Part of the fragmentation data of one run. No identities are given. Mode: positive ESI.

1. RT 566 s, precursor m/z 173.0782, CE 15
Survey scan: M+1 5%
{"mz": [161.0960, 158.1965, 147.0944, 146.0947, 144.0808, 135.1022, 132.0700, 130.0675, 127.0559, 117.0544],
 "height": [61, 68, 71, 58, 71, 100, 61, 97, 55, 48]}

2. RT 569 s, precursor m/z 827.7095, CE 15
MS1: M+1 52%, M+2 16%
{"mz": [827.7087, 577.5229, 574.4753, 572.4704, 571.4681, 551.4990, 550.4970, 546.4526, 523.7650, 523.4775],
 "height": [100, 3, 2, 3, 5, 2, 2, 2, 3, 2]}

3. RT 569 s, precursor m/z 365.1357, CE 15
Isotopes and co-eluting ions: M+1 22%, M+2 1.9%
{"mz": [365.1392, 345.0072, 326.9703, 321.7010, 320.0604, 242.1644, 237.1039, 192.1267, 176.1424, 119.0878],
 "height": [100, 44, 36, 67, 29, 52, 76, 32, 47, 52]}

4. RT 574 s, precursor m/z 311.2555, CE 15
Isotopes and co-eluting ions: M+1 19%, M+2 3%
{"mz": [311.2580, 296.0522, 293.0913, 269.8494, 265.0577, 254.1386, 208.0896, 189.1120, 185.1123, 121.1035],
 "height": [100, 28, 34, 38, 51, 32, 32, 32, 32, 38]}

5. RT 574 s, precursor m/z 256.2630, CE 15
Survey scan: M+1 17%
{"mz": [256.2604, 242.1572, 218.1061, 212.0930, 202.0618, 198.1298, 195.0815, 156.0685, 148.9249, 128.1044],
 "height": [100, 36, 20, 20, 36, 19, 35, 23, 17, 21]}

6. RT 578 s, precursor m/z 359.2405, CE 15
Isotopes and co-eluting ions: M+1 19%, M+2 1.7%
{"mz": [359.2405, 342.2420, 317.1936, 313.2005, 275.1432, 259.1892, 230.1026, 172.1121, 166.0654, 149.0610],
 "height": [100, 4, 6, 5, 6, 3, 6, 7, 4, 5]}

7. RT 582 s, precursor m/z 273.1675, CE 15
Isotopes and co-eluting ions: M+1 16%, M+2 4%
{"mz": [273.1654, 248.1123, 240.1051, 232.1127, 200.1417, 187.1249, 174.0912, 149.1078, 148.0748, 132.0825],
 "height": [100, 22, 19, 15, 14, 14, 19, 16, 24, 20]}

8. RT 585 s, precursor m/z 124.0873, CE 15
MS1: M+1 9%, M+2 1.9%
{"mz": [109.0538],
 "height": [100]}

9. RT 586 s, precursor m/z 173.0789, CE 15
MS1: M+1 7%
{"mz": [173.0818, 158.0977, 158.0923, 158.0853, 157.0879, 138.0718, 132.0849, 132.0788, 130.0642, 105.0437],
 "height": [42, 39, 25, 23, 33, 100, 24, 50, 25, 29]}

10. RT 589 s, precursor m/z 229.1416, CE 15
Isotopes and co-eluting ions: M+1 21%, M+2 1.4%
{"mz": [206.8111, 170.0980, 170.0717, 147.0910, 142.0542, 137.0079, 131.0578, 125.0705, 123.0766, 121.0748],
 "height": [57, 53, 51, 60, 98, 51, 74, 100, 74, 74]}

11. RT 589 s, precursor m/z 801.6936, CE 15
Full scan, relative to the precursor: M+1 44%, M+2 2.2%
{"mz": [801.6934, 772.3111, 749.8222, 573.4741, 551.4965, 523.4784, 523.4649, 455.0746, 449.3286, 341.0184],
 "height": [100, 4, 3, 3, 7, 5, 3, 4, 5, 6]}

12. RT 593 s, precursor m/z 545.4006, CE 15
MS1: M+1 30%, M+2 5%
{"mz": [545.3989, 505.3480, 486.0698, 443.3474, 419.2723, 411.2292, 378.6852, 349.8114, 289.1099, 278.9706],
 "height": [100, 16, 9, 8, 9, 7, 12, 7, 9, 14]}

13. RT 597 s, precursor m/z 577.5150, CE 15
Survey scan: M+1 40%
{"mz": [577.5132, 575.4639, 542.0328, 538.3391, 467.2944, 390.2482, 384.1529, 369.8078, 327.1762, 176.9612],
 "height": [100, 75, 41, 52, 39, 66, 38, 39, 32, 42]}

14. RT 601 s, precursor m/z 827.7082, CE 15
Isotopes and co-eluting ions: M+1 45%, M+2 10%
{"mz": [827.7063, 727.6532, 573.4816, 573.1750, 571.4692, 549.5024, 549.4835, 523.4739, 309.2800, 159.1151],
 "height": [100, 5, 4, 4, 4, 3, 4, 4, 6, 3]}

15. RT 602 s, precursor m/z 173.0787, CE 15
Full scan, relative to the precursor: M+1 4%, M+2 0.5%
{"mz": [168.9681, 156.0787, 143.0855, 142.0802, 142.0691, 135.1189, 133.9097, 133.0537, 122.0856, 118.0677],
 "height": [76, 100, 76, 96, 81, 85, 76, 100, 96, 76]}

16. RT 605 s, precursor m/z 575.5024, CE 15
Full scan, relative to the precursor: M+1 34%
{"mz": [575.5010, 559.3463, 508.4713, 504.5234, 462.1540, 355.0670, 263.1242, 245.2266, 193.0230, 112.0396],
 "height": [100, 34, 36, 38, 38, 39, 48, 43, 33, 38]}

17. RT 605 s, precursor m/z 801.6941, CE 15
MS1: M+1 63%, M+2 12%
{"mz": [801.6935, 793.1114, 755.1935, 629.3550, 552.5018, 538.5792, 537.4880, 523.4686, 509.4536, 479.5562],
 "height": [100, 5, 5, 4, 5, 4, 4, 7, 4, 4]}

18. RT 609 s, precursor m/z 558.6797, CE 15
{"mz": [506.3702, 376.9155, 361.1759, 347.1594, 327.2549, 250.1507, 238.1116, 237.1879, 217.0840, 213.1088],
 "height": [73, 58, 91, 48, 45, 48, 45, 100, 45, 45]}

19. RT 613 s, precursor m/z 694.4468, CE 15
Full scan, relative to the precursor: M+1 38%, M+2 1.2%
{"mz": [694.4451, 660.6139, 660.1063, 657.3485, 655.3663, 621.8693, 599.5397, 476.8390, 413.0262, 266.9198],
 "height": [100, 1, 1, 1, 1, 1, 1, 1, 1, 1]}

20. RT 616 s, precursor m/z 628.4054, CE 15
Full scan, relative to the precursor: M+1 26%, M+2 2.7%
{"mz": [628.4058, 621.9699, 599.2079, 594.3203, 538.4463, 501.6999, 460.1837, 423.3463, 412.6620, 400.2301],
 "height": [100, 1, 1, 1, 1, 2, 1, 1, 1, 1]}

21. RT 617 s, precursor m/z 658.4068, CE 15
{"mz": [658.3994, 558.8134, 540.4437, 513.7147, 493.8009, 453.2237, 448.4161, 346.2946, 326.8656, 259.1710],
 "height": [100, 25, 22, 42, 19, 28, 21, 20, 44, 19]}

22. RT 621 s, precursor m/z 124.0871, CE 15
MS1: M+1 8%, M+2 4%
{"mz": [124.0866, 123.0861],
 "height": [75, 100]}

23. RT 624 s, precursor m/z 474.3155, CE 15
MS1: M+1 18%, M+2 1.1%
{"mz": [474.3176, 460.9562, 435.3140, 419.9079, 396.3505, 391.2028, 325.1317, 283.0468, 199.0708, 152.0908],
 "height": [100, 8, 13, 8, 12, 8, 9, 7, 7, 8]}

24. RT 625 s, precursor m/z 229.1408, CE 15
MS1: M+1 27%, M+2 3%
{"mz": [188.1414, 187.0978, 185.1224, 177.1370, 144.0807, 132.0824],
 "height": [37, 54, 34, 44, 71, 100]}

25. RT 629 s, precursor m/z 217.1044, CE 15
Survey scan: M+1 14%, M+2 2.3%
{"mz": [217.1030, 191.1281, 176.1074, 175.1145, 175.1017, 162.1133, 161.1056, 150.0770, 148.0906, 143.0772],
 "height": [100, 33, 36, 33, 31, 30, 40, 26, 37, 31]}

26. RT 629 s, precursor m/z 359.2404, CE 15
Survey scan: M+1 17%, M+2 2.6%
{"mz": [359.2386, 331.2766, 326.9701, 326.9635, 326.8310, 318.1706, 303.2074, 297.9155, 280.2538],
 "height": [100, 4, 4, 4, 3, 4, 3, 4, 4]}

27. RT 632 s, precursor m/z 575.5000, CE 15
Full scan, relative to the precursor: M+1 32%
{"mz": [575.5031, 509.3892, 443.5294, 441.1546, 375.4006, 326.2776, 265.1783, 225.8193, 169.8699, 149.0943],
 "height": [100, 13, 17, 15, 32, 14, 13, 10, 18, 11]}

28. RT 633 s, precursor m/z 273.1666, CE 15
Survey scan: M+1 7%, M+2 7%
{"mz": [273.1651, 218.1505, 190.1572, 172.1162, 164.0476, 160.1121, 136.1000, 133.0881, 109.0635, 106.0662],
 "height": [100, 19, 53, 24, 37, 30, 16, 15, 35, 23]}

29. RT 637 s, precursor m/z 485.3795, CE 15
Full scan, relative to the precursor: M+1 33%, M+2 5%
{"mz": [485.3777, 443.2090, 433.3081, 400.9799, 158.9437],
 "height": [100, 8, 15, 17, 9]}

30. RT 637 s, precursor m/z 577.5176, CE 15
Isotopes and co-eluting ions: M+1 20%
{"mz": [577.5160, 530.7980, 506.3803, 446.9642, 354.7914, 288.3282, 247.2364, 221.0828, 162.1369],
 "height": [100, 29, 35, 32, 41, 32, 27, 24, 24]}

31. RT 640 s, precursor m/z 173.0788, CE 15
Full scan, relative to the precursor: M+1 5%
{"mz": [171.1058, 159.0884, 157.0869, 146.0825, 132.0799, 122.0741, 105.0715],
 "height": [81, 100, 88, 100, 72, 81, 50]}

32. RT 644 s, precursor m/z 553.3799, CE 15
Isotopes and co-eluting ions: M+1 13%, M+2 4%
{"mz": [553.3767, 483.3577, 479.1177, 366.3574, 352.1575, 292.1913, 292.0229, 273.0982, 259.2413, 251.7372],
 "height": [100, 6, 6, 10, 6, 10, 7, 6, 6, 7]}

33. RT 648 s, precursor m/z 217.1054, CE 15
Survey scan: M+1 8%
{"mz": [217.1036, 201.0990, 197.0287, 147.1013, 145.0768, 142.0679, 139.0750, 117.0913],
 "height": [73, 77, 48, 43, 88, 100, 45, 44]}

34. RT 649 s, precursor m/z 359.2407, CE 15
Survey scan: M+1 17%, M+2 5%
{"mz": [359.2393, 353.1465, 344.9782, 339.7607, 328.9656, 319.2155, 214.0177, 197.0809, 185.8920, 100.8556],
 "height": [100, 5, 8, 10, 5, 4, 4, 9, 4, 9]}

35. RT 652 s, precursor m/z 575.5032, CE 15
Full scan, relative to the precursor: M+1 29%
{"mz": [575.5031, 505.5346, 436.9952, 431.9008, 409.3468, 359.9367, 267.0353, 235.1526, 120.9684, 105.0694],
 "height": [100, 36, 14, 18, 11, 19, 11, 47, 19, 20]}

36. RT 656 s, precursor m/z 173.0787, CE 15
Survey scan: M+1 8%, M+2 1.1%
{"mz": [162.0892, 156.9140, 135.0922, 133.0622, 132.0673],
 "height": [100, 88, 88, 94, 94]}

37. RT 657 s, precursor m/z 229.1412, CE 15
{"mz": [229.1375, 214.1158, 199.0984, 191.1010, 172.1036, 157.0989, 153.1250, 130.9691],
 "height": [86, 66, 66, 46, 83, 51, 100, 43]}

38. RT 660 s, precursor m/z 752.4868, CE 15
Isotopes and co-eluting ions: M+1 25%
{"mz": [752.4844, 684.6799, 668.3374, 622.7226, 458.5181, 440.7608, 372.6945, 351.1408, 185.0134, 121.1024],
 "height": [100, 11, 10, 11, 9, 7, 19, 7, 7, 7]}

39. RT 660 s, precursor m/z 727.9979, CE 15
{"mz": [700.0825, 594.1898, 563.9356, 558.6068, 498.0293, 441.2693, 397.4783, 391.9035, 313.9280, 285.9153],
 "height": [53, 100, 49, 47, 53, 49, 47, 53, 71, 45]}

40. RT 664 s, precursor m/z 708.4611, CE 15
{"mz": [663.8854, 661.8998, 661.8876, 613.9657, 538.3876, 527.3239, 414.4623, 412.9176, 348.2113, 307.2766],
 "height": [63, 44, 47, 44, 44, 40, 65, 100, 86, 44]}

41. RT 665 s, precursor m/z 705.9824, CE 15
{"mz": [647.2509, 552.3237, 121.3027, 107.8180],
 "height": [97, 100, 81, 87]}

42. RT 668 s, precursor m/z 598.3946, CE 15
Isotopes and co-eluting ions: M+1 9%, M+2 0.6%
{"mz": [598.3945, 558.2588, 539.1677, 525.4559, 465.7585, 438.8849, 387.3601, 373.3004, 340.3548, 245.2288],
 "height": [100, 2, 2, 3, 2, 2, 2, 2, 3, 2]}

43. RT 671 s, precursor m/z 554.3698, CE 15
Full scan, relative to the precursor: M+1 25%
{"mz": [554.3696, 535.3110, 528.6728, 520.0283, 490.9266, 463.3059, 378.2641, 343.7757, 247.0572, 199.0988],
 "height": [100, 5, 4, 3, 3, 3, 4, 4, 3, 5]}

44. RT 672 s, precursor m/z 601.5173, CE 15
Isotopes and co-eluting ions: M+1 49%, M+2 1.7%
{"mz": [601.5136, 532.3619, 465.2649, 453.4639, 447.3142, 384.0278, 339.2939, 189.1663, 135.1141, 107.0877],
 "height": [100, 10, 12, 10, 15, 12, 13, 17, 14, 24]}

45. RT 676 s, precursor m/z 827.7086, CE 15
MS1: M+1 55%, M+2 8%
{"mz": [827.7029, 808.5724, 804.5976, 622.4725, 585.4937, 581.3033, 549.4873, 269.0704, 263.9126, 175.1503],
 "height": [100, 5, 5, 7, 10, 9, 8, 5, 6, 6]}

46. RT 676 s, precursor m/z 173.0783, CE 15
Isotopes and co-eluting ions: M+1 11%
{"mz": [161.0970, 148.1092, 130.0681, 117.0696],
 "height": [50, 93, 100, 50]}

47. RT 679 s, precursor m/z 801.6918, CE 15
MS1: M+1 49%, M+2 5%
{"mz": [801.6864, 621.6373, 559.8699, 523.4717, 502.0422, 491.9854, 372.2734, 355.7551, 291.2426, 168.1254],
 "height": [100, 11, 13, 16, 19, 10, 19, 16, 10, 13]}

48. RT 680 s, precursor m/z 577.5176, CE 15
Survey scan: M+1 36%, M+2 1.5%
{"mz": [577.5183, 492.1791, 476.1369, 416.1319, 400.9872, 353.1624, 297.1896, 225.1395, 149.1322, 121.1006],
 "height": [100, 33, 49, 39, 49, 41, 65, 33, 38, 54]}

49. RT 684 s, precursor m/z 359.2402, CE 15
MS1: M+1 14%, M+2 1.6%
{"mz": [359.2392, 351.3774, 336.1526, 329.9655, 303.2028, 243.1097, 241.0244, 180.1056, 168.1986, 138.9946],
 "height": [100, 7, 6, 8, 5, 15, 5, 6, 6, 6]}

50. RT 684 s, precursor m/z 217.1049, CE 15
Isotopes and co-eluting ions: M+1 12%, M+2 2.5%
{"mz": [190.0966, 190.0783, 175.1072, 172.0678, 171.0940, 160.0882, 150.0761, 137.0950, 109.0789, 107.1418],
 "height": [40, 45, 47, 40, 57, 85, 89, 55, 100, 47]}

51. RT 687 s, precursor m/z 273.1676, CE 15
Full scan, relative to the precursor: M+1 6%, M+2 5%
{"mz": [273.1713, 259.1873, 237.7685, 230.1424, 218.1902, 176.1437, 173.9419, 119.0696, 115.0964, 109.0286],
 "height": [100, 35, 37, 24, 20, 20, 62, 40, 24, 18]}

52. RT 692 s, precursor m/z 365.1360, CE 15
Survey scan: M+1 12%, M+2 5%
{"mz": [365.1324, 326.9769, 326.9639, 325.9856, 324.9936, 247.0928, 174.8895],
 "height": [45, 45, 100, 34, 49, 98, 45]}

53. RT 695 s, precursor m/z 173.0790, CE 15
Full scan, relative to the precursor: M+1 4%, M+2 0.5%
{"mz": [162.0884, 158.0863, 148.0989, 130.0648, 109.0412],
 "height": [91, 100, 83, 65, 70]}

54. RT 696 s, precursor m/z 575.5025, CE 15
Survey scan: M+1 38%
{"mz": [575.5035, 515.4808, 400.9916, 390.6886, 281.0471, 221.0792, 141.8439, 135.1151, 111.0784, 109.1020],
 "height": [100, 33, 19, 18, 19, 24, 31, 15, 11, 25]}

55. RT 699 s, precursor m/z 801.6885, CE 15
{"mz": [801.6855, 735.6577, 689.6820, 643.5252, 578.1349, 569.2316, 552.5125, 545.4526, 404.2567, 345.2899],
 "height": [100, 18, 22, 18, 17, 18, 30, 29, 18, 20]}

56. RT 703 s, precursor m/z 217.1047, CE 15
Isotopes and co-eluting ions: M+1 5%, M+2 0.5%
{"mz": [163.0326, 150.1321, 143.0726, 137.0809, 120.0852, 117.0464],
 "height": [69, 73, 60, 48, 76, 100]}

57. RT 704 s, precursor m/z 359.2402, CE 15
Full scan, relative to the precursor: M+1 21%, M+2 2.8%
{"mz": [359.2380, 334.7722, 318.8987, 291.1599, 232.1693, 223.2193, 220.0859, 207.1251, 188.0864, 122.0574],
 "height": [100, 6, 6, 8, 9, 11, 8, 10, 8, 8]}

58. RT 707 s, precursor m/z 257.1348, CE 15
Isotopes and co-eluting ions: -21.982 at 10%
{"mz": [257.1330, 217.1067, 185.8296, 169.0781, 158.0939, 147.0924, 147.0769, 146.0854],
 "height": [100, 25, 46, 31, 25, 50, 28, 47]}

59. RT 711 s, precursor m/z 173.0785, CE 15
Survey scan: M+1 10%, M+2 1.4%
{"mz": [145.0914, 145.0137, 142.0805, 132.0781, 132.0703, 128.1520, 120.0842, 120.0686, 118.0663, 115.0147],
 "height": [51, 32, 70, 77, 100, 32, 38, 48, 32, 51]}

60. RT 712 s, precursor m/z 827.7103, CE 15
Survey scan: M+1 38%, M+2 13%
{"mz": [827.7098, 797.4391, 782.2095, 761.1151, 600.5034, 572.4750, 571.4681, 524.4732, 481.9352, 354.1661],
 "height": [100, 14, 15, 20, 20, 20, 14, 16, 13, 12]}

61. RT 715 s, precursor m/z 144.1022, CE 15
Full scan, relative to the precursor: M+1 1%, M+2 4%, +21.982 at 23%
{"mz": [105.9549],
 "height": [100]}

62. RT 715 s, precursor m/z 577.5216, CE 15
{"mz": [577.5208, 563.9675, 461.6996, 430.8574, 390.7163, 326.9606, 281.0527, 251.9703, 238.8059, 137.0967],
 "height": [100, 56, 23, 40, 19, 17, 18, 19, 21, 26]}

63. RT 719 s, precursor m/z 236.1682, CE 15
{"mz": [178.9670, 145.0767, 143.0829, 137.1089, 135.1035, 124.1109, 118.9707],
 "height": [42, 56, 33, 33, 56, 67, 100]}

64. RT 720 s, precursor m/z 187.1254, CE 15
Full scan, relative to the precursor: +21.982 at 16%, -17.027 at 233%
{"mz": [171.0923, 160.0971, 159.0826, 145.0756, 143.0726, 143.0607, 133.0663],
 "height": [75, 42, 45, 100, 48, 33, 66]}

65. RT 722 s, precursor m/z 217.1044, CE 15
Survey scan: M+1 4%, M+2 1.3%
{"mz": [178.0968, 176.1190, 174.1262, 162.0979, 161.1077, 159.0897, 147.1188, 147.0763, 139.0949, 118.0654],
 "height": [83, 86, 50, 68, 91, 53, 100, 53, 65, 83]}

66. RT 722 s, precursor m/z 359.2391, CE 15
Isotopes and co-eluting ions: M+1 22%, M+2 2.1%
{"mz": [359.2378, 342.9594, 341.0214, 240.8419, 220.9425, 208.0855, 195.0934, 191.9235, 137.0962],
 "height": [100, 6, 9, 6, 5, 7, 6, 7, 5]}

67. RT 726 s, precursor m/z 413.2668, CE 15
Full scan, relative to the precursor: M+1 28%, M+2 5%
{"mz": [413.2610, 328.9616, 285.1891, 267.7491, 216.7751, 158.8129],
 "height": [32, 65, 40, 47, 100, 33]}

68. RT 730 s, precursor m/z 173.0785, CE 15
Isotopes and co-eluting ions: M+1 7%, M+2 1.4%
{"mz": [159.1072, 147.0909, 145.0760, 144.0961, 142.0548, 132.0799, 131.0671, 121.1036, 120.0841, 117.0563],
 "height": [96, 27, 100, 37, 38, 44, 37, 42, 56, 54]}

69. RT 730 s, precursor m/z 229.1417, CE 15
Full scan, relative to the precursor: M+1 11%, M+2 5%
{"mz": [229.1418, 215.0962, 214.1250, 185.0915, 175.1111, 173.1097, 149.0837, 148.0894, 147.1028, 133.0762],
 "height": [100, 63, 40, 37, 40, 45, 42, 72, 37, 35]}

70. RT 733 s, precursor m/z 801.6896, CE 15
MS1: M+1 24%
{"mz": [801.7009, 801.6824, 774.0634, 761.5918, 545.4539, 539.4960, 523.4745, 467.0343, 348.9225, 339.9327],
 "height": [100, 76, 20, 19, 36, 18, 18, 22, 30, 19]}

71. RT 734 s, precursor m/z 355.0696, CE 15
{"mz": [325.9810, 323.0070, 317.1335, 297.2022, 280.2965, 275.7136, 237.1102, 170.0969, 158.0938],
 "height": [21, 26, 38, 32, 100, 42, 26, 47, 24]}

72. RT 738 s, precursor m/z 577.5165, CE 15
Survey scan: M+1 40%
{"mz": [577.5241, 577.5105, 525.2801, 506.2079, 462.2575, 449.4294, 405.2319, 392.2152, 222.0902, 221.0823],
 "height": [79, 100, 16, 28, 27, 17, 17, 16, 21, 20]}

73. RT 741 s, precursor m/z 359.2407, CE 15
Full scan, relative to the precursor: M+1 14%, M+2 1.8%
{"mz": [359.2405, 346.1313, 342.3328, 341.0096, 327.9780, 314.8401, 271.1533, 264.7458, 252.0764, 109.0779],
 "height": [100, 8, 13, 9, 9, 18, 12, 11, 12, 13]}

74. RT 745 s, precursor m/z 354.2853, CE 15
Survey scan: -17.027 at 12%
{"mz": [327.6668, 324.9881, 314.9316, 283.3285, 281.0508, 259.1380, 248.2078, 207.0324, 201.0433, 148.0855],
 "height": [34, 32, 27, 27, 32, 27, 30, 32, 48, 100]}

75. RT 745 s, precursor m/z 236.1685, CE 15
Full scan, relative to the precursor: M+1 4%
{"mz": [219.1207, 179.1173, 177.1097, 176.1183, 162.0784, 158.1526, 157.0662, 143.8427, 134.0979, 119.8834],
 "height": [47, 32, 49, 98, 81, 36, 100, 64, 62, 32]}

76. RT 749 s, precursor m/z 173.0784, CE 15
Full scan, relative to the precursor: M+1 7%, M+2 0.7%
{"mz": [144.0782, 137.0971, 122.0839, 115.0829, 105.0679, 104.0487],
 "height": [51, 100, 71, 37, 65, 45]}

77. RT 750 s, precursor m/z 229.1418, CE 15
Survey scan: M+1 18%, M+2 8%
{"mz": [204.1529, 189.1120, 187.0889, 184.1159, 173.0843, 149.0840, 147.0934, 145.0782, 144.0805, 124.0889],
 "height": [55, 43, 49, 57, 61, 86, 100, 49, 93, 47]}

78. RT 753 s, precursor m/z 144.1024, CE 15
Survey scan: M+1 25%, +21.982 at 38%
{"mz": [144.1032, 107.0659, 107.0515],
 "height": [83, 100, 66]}

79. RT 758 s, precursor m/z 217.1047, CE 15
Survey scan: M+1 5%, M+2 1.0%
{"mz": [217.1065, 179.0928, 176.0798, 131.0391, 129.0532, 109.0089],
 "height": [77, 57, 40, 71, 65, 100]}

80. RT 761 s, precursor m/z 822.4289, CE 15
{"mz": [822.4267, 818.9864, 805.7374, 764.8140, 760.0924, 577.5208, 551.4943, 550.4971, 549.4910, 523.4709],
 "height": [92, 27, 27, 50, 26, 37, 100, 56, 53, 61]}

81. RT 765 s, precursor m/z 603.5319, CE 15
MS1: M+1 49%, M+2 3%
{"mz": [603.5281, 580.6717, 551.7001, 491.3218, 476.3457, 444.0029, 435.2850, 265.2567, 160.1238, 119.0862],
 "height": [100, 33, 20, 18, 19, 28, 67, 20, 19, 29]}

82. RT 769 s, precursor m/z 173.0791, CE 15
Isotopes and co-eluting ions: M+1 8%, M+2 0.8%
{"mz": [159.1055, 146.9837, 144.0796, 122.0887],
 "height": [63, 100, 76, 74]}

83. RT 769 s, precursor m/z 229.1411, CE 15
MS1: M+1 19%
{"mz": [229.1402, 215.1080, 196.0849, 190.0943, 189.1152, 173.1069, 161.1149, 149.1111, 146.0835, 124.0891],
 "height": [86, 63, 46, 53, 53, 42, 54, 44, 68, 100]}

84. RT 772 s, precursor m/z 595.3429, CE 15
{"mz": [566.6744, 565.9878, 434.2866, 427.4884, 425.3310, 416.9666, 393.3745, 374.2596, 190.1891, 156.0686],
 "height": [100, 77, 66, 77, 59, 98, 61, 61, 55, 77]}

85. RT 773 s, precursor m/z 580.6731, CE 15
{"mz": [580.6738, 578.7397, 555.9849, 555.4677, 502.0028, 468.2159, 403.9751, 381.3582, 292.2623, 255.1002],
 "height": [100, 21, 47, 28, 22, 21, 26, 20, 22, 22]}

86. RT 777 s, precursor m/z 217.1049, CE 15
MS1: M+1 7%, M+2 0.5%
{"mz": [187.8978, 176.0901, 160.0852, 149.1080, 146.9772, 145.0880, 136.0844, 132.0798, 128.0646, 101.9557],
 "height": [95, 55, 81, 55, 55, 52, 62, 100, 62, 57]}

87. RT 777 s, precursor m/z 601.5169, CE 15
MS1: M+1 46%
{"mz": [601.5178, 586.8181, 467.2031, 459.9021, 356.8475, 310.2987, 137.1340, 120.0934, 109.0996, 108.0892],
 "height": [100, 8, 9, 10, 9, 7, 11, 8, 8, 13]}

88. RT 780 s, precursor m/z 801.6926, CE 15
{"mz": [801.6958, 793.5341, 769.9562, 769.9393, 713.0419, 686.1630, 643.8975, 642.2132, 613.3663, 250.1261],
 "height": [100, 42, 30, 42, 39, 38, 37, 30, 55, 29]}

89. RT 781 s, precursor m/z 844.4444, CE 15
{"mz": [844.4396, 809.4114, 795.9708, 794.4669, 793.9927, 741.4075, 629.3289, 492.9471, 372.3474, 295.1163],
 "height": [100, 7, 8, 12, 7, 8, 7, 7, 9, 7]}

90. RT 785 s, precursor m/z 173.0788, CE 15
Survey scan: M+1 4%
{"mz": [162.2118, 151.8608, 147.0261, 145.1137, 144.0783, 132.0532, 129.0706, 117.0445, 108.8493],
 "height": [35, 38, 75, 35, 42, 77, 50, 100, 38]}

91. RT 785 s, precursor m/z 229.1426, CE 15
{"mz": [229.1419, 189.1188, 189.1122, 183.0809, 174.1003, 155.0279, 148.0864, 146.0727, 124.0964, 105.0470],
 "height": [42, 70, 44, 56, 46, 84, 100, 42, 38, 50]}

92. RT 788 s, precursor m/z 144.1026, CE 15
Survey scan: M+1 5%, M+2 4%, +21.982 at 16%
{"mz": [144.1003, 117.0582, 103.0491],
 "height": [100, 58, 87]}

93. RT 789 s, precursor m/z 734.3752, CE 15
{"mz": [734.3734, 706.8311, 697.8969, 695.3956, 624.4296, 564.9547, 543.5653, 524.6505, 310.1826, 291.8536],
 "height": [100, 4, 2, 3, 2, 3, 3, 3, 3, 7]}

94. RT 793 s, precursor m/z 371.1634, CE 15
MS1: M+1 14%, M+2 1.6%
{"mz": [346.1505, 308.9642, 298.1898, 257.2091, 250.9692, 242.1924, 241.1018, 221.9510, 163.1359, 156.0789],
 "height": [72, 89, 61, 58, 56, 67, 72, 92, 100, 83]}

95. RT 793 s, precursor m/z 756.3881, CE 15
{"mz": [756.3903, 690.8464, 619.6659, 415.0342, 341.0165, 281.0511, 266.9932, 264.9431, 247.8653, 222.0876],
 "height": [100, 15, 9, 22, 9, 16, 8, 12, 8, 8]}

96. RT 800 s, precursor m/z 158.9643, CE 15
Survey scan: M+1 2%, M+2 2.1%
{"mz": [149.1499, 145.0707, 142.0645, 141.0280, 133.0551, 117.0690, 115.0512],
 "height": [25, 27, 100, 41, 36, 25, 29]}

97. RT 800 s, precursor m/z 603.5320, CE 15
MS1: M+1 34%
{"mz": [603.5334, 570.9929, 554.2368, 371.1667, 266.2559, 265.2534, 226.9541, 163.1522, 128.9525, 109.1015],
 "height": [100, 11, 11, 8, 8, 7, 6, 10, 6, 7]}

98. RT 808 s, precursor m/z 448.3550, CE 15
{"mz": [440.4289, 412.1045, 366.1446, 365.1411, 344.8108, 315.1994, 231.9092, 188.9598, 174.8839, 111.1130],
 "height": [100, 61, 68, 69, 64, 63, 92, 100, 66, 61]}

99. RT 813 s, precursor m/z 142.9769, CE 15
{"mz": [104.0069, 102.0096],
 "height": [47, 100]}

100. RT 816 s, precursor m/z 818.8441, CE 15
{"mz": [775.9601, 772.3603, 763.6486, 692.1927, 613.0145, 591.2917, 575.2968, 543.5269, 460.7712, 183.1136],
 "height": [52, 48, 49, 100, 48, 52, 47, 71, 56, 71]}

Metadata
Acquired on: Waters SYNAPT G2-S
